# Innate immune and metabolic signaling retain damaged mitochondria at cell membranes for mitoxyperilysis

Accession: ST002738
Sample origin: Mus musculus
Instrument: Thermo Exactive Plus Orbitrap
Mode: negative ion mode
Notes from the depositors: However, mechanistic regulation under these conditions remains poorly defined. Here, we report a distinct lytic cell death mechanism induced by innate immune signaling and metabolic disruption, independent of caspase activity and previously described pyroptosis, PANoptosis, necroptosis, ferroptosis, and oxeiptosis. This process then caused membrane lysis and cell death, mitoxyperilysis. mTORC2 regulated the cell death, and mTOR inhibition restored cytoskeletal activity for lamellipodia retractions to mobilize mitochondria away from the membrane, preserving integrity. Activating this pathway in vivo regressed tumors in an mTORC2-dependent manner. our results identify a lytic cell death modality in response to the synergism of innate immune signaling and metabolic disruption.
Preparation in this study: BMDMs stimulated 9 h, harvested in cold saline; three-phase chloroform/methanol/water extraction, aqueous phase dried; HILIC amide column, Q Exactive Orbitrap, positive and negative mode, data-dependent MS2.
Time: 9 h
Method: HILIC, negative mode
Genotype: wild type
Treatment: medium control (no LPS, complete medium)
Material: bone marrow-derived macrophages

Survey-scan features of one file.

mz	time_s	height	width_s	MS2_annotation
298.9428	129	7.6e6	10
188.9863	134	1.3e6	15	C6H5O5S-
187.0070	137	1.1e7	12
172.9914	137	5.1e6	15	C6H6O4S [M-H]-
353.0489	137	2.1e6	17
168.9894	139	2.8e6	12
265.1476	139	2.0e6	15
465.3042	141	2.3e6	10
126.9050	146	4.3e6	20
200.9994	146	1.2e6	13	C5H10ClO4S-
165.0227	149	5.3e6	18	C5H9O4S-
277.0174	154	4.2e6	15	C13H9O5S-
325.1842	159	1.2e6	15
311.1685	161	1.2e6	17
112.9856	166	3.6e6	17
68.9953	166	1.1e6	17
82.9539	169	1.9e7	32
307.0974	191	9.3e7	17	C19H15O4-
110.9757	194	8.6e6	25
250.1447	206	4.3e6	10
146.9660	216	1.8e6	52
233.1545	228	1.8e6	10
205.1597	233	1.8e6	10
239.0595	243	1.0e6	10
61.9878	253	7.6e7	40
165.0556	265	1.0e7	12
171.0122	265	1.9e6	10
371.0595	268	7.7e6	10
165.0411	270	2.3e6	18
388.2527	278	2.3e6	13
390.2683	278	1.5e6	10
362.2371	283	1.3e6	10
283.2640	285	1.1e7	18
255.2327	293	2.1e7	18
114.0196	303	1.3e6	10
80.9165	310	2.0e8	9
78.9186	310	2.0e8	9
353.0490	313	7.7e8	9
129.0558	313	1.5e8	9	C6H9O3-
149.0608	313	8.7e7	7
